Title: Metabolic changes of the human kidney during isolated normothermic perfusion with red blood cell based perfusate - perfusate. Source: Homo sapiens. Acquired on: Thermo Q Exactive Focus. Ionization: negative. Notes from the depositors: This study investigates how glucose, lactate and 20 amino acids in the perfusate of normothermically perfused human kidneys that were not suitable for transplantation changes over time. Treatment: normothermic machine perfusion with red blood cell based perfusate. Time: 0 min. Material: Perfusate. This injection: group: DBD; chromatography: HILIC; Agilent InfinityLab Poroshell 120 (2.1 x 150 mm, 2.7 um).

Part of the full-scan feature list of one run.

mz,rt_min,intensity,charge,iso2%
249.113,2.07,4.3e4,-,-
359.064,2.07,3.5e4,-,-
236.105,2.07,3.2e4,-,-
169.834,2.08,9.9e4,-,-
287.222,2.08,9.4e4,-,-
155.866,2.08,6.7e4,-,-
213.149,2.08,6.5e4,-,-
178.815,2.08,5.9e4,-,-
319.152,2.08,5.0e4,-,-
228.963,2.08,4.2e4,-,-
577.482,2.08,3.6e4,-,-
134.080,2.08,3.3e4,-,-
96.986,2.09,7.6e4,-,-
171.832,2.09,6.2e4,-,-
182.825,2.09,5.3e4,-,-
191.107,2.09,4.5e4,-,-
161.071,2.09,4.3e4,-,-
135.045,2.09,3.2e4,-,-
189.113,2.09,5.7e4,-,-
235.120,2.09,5.4e4,-,-
201.983,2.09,4.2e4,-,-
241.181,2.09,3.6e4,-,-
311.222,2.09,3.2e4,-,-
164.035,2.09,3.2e4,-,-
243.196,2.10,6.4e4,-,-
131.061,2.10,3.8e4,-,-
176.817,2.10,3.3e4,-,-
231.921,2.10,3.5e4,-,-
143.154,2.11,1.8e5,-,-
138.875,2.11,1.2e5,-,-
134.852,2.11,3.2e4,-,-
136.878,2.11,1.2e5,-,-
210.842,2.11,6.7e4,-,-
140.872,2.11,5.8e4,-,-
167.108,2.11,5.7e4,-,-
125.900,2.11,4.1e4,-,-
192.911,2.12,1.3e5,-,-
196.903,2.12,1.1e5,-,-
259.028,2.12,8.5e4,-,-
192.078,2.12,3.4e4,-,-
226.966,2.12,3.3e4,-,-
139.016,2.12,3.2e4,-,-
212.839,2.12,3.2e4,-,-
183.102,2.12,3.1e4,-,-
123.902,2.13,9.2e4,-,-
127.001,2.13,5.1e4,-,-
246.117,2.13,4.9e4,-,-
85.029,2.13,4.3e4,-,-
449.363,2.13,3.3e4,-,-
127.076,2.13,4.1e4,-,-
221.082,2.13,4.0e4,-,-
327.123,2.14,1.6e5,1,-
187.051,2.14,4.2e4,-,-
101.061,2.14,2.8e5,-,-
595.493,2.14,9.8e4,1,-
593.478,2.14,6.7e4,1,-
159.048,2.15,9.1e4,-,-
244.138,2.15,3.4e4,-,-
268.801,2.15,5.2e4,-,-
539.431,2.15,3.3e4,-,-
266.803,2.15,3.3e4,-,-
270.798,2.16,3.4e4,-,-
215.165,2.17,4.9e4,-,-
201.113,2.21,8.6e4,-,-
173.118,2.21,5.3e4,-,-
141.923,2.21,3.6e4,-,-
279.960,2.21,4.4e4,-,-
370.169,2.23,3.8e4,-,-
186.121,2.26,3.1e4,-,-
136.863,2.26,1.6e5,-,-
162.933,2.26,3.9e4,-,-
136.028,2.30,7.4e4,-,-
223.110,2.30,6.6e4,-,-
125.900,2.30,3.1e4,-,-
343.118,2.31,5.5e4,-,-
204.976,2.32,6.3e4,-,-
183.934,2.32,3.9e4,-,-
229.020,2.32,5.0e4,-,-
116.080,2.34,6.1e4,-,-
159.076,2.34,5.6e4,-,-
159.156,2.37,8.5e4,-,-
197.031,2.41,4.0e4,-,-
159.049,2.44,8.3e4,-,-
159.156,2.47,8.7e4,-,-
159.157,2.52,6.0e4,-,-
134.936,2.56,3.4e4,-,-
272.883,2.57,3.7e4,-,-
379.002,2.58,9.3e4,-,-
163.076,2.60,4.3e4,-,-
159.049,2.62,8.8e4,-,-
280.149,2.62,4.0e4,-,-
389.137,2.66,1.7e5,1,35
293.054,2.66,7.2e4,-,-
278.153,2.66,9.5e4,-,-
325.055,2.67,6.2e4,-,-
149.060,2.67,3.8e4,-,-
113.061,2.67,5.0e4,-,-
159.048,2.69,1.0e5,-,-
145.087,2.69,3.7e4,-,-
136.898,2.69,7.2e4,-,-
249.063,2.69,5.4e4,-,-
179.035,2.70,3.7e4,-,-
159.050,2.72,1.1e5,-,-
159.157,2.72,9.7e4,-,-
159.155,2.73,1.0e5,-,-
215.014,2.73,6.3e4,-,-
302.066,2.73,3.1e4,-,-
213.017,2.74,1.6e5,-,-
196.082,2.74,1.2e5,-,-
116.004,2.82,2.1e5,-,-
147.045,2.83,1.2e5,-,-
267.073,2.86,1.2e5,-,-
216.961,2.86,5.7e4,-,-
236.096,2.87,3.2e4,-,-
151.061,2.89,1.2e5,-,-
198.934,2.92,7.4e4,-,-
178.859,2.95,5.6e4,-,-
124.991,2.95,2.9e5,-,-
96.922,2.96,1.5e5,-,-
280.042,2.97,1.4e5,-,-
306.057,2.97,4.5e4,-,-
230.990,2.98,7.3e4,-,-
243.062,3.00,1.6e5,-,-
200.931,3.00,1.0e5,-,-
118.001,3.00,1.5e5,-,-
169.007,3.00,1.0e5,-,-
498.325,3.00,3.0e4,-,-
136.898,3.01,9.2e4,-,-
134.937,3.01,3.5e4,-,-
134.854,3.01,3.2e4,-,-
319.139,3.04,3.1e4,-,-
329.190,3.04,3.8e4,-,-
214.021,3.05,5.0e4,-,-
461.990,3.05,3.1e4,-,-
836.669,3.05,3.1e4,-,-
282.039,3.07,4.9e4,-,-
198.113,3.07,3.5e4,-,-
259.022,3.08,9.9e4,-,-
187.003,3.08,2.0e5,-,-
174.059,3.08,1.1e5,-,-
222.080,3.08,6.9e4,-,-
261.019,3.08,3.7e4,-,-
248.080,3.09,3.5e4,-,-
166.018,3.10,5.2e4,-,-
174.002,3.11,3.5e4,-,-
198.027,3.12,6.0e4,-,-
134.938,3.13,3.8e4,-,-
96.987,3.13,3.5e4,-,-
135.074,3.14,5.9e4,-,-
165.837,3.14,2.6e5,-,-
177.860,3.14,6.7e4,-,-
202.928,3.14,5.2e4,-,-
500.321,3.14,3.0e4,-,-
180.859,3.15,8.1e4,-,-
226.004,3.15,4.9e4,-,-
194.045,3.18,3.9e4,-,-
696.660,3.18,3.3e4,-,-
497.658,3.19,4.2e4,-,-
838.997,3.19,3.2e4,-,-
159.942,3.20,3.3e4,-,-
259.936,3.20,4.8e4,-,-
165.055,3.21,9.0e4,-,-
319.240,3.21,4.5e4,-,-
182.856,3.21,3.3e4,-,-
694.664,3.21,3.1e4,-,-
137.035,3.23,6.2e4,-,-
838.665,3.23,3.2e4,-,-
172.005,3.25,9.5e4,-,-
407.988,3.27,4.6e4,-,-
837.335,3.27,4.9e4,-,-
152.023,3.28,9.2e4,-,-
189.000,3.28,6.8e4,-,-
331.479,3.28,5.6e4,-,-
330.481,3.28,1.1e5,-,-
281.008,3.28,6.6e4,-,-
498.324,3.28,4.2e4,-,-
356.915,3.28,3.6e4,-,-
411.982,3.28,3.5e4,-,-
153.030,3.28,3.2e4,-,-
174.008,3.29,1.4e5,-,-
312.908,3.29,1.3e5,-,-
303.979,3.29,1.0e5,-,-
331.918,3.29,9.8e4,-,-
355.984,3.29,7.0e4,-,-
498.990,3.29,4.3e4,-,-
158.049,3.29,3.1e4,-,-
279.011,3.29,1.9e5,-,-
199.954,3.29,4.4e4,-,-
324.944,3.30,4.3e4,-,-
694.664,3.31,3.2e4,-,-
311.912,3.31,3.5e4,-,-
838.998,3.32,3.8e4,-,-
283.051,3.32,6.7e4,-,-
195.052,3.32,4.5e4,-,-
253.941,3.33,8.2e4,-,-
280.937,3.33,6.3e4,-,-
463.987,3.33,3.9e4,-,-
197.958,3.34,9.9e4,-,-
314.905,3.34,5.9e4,-,-
383.484,3.34,3.4e4,-,-
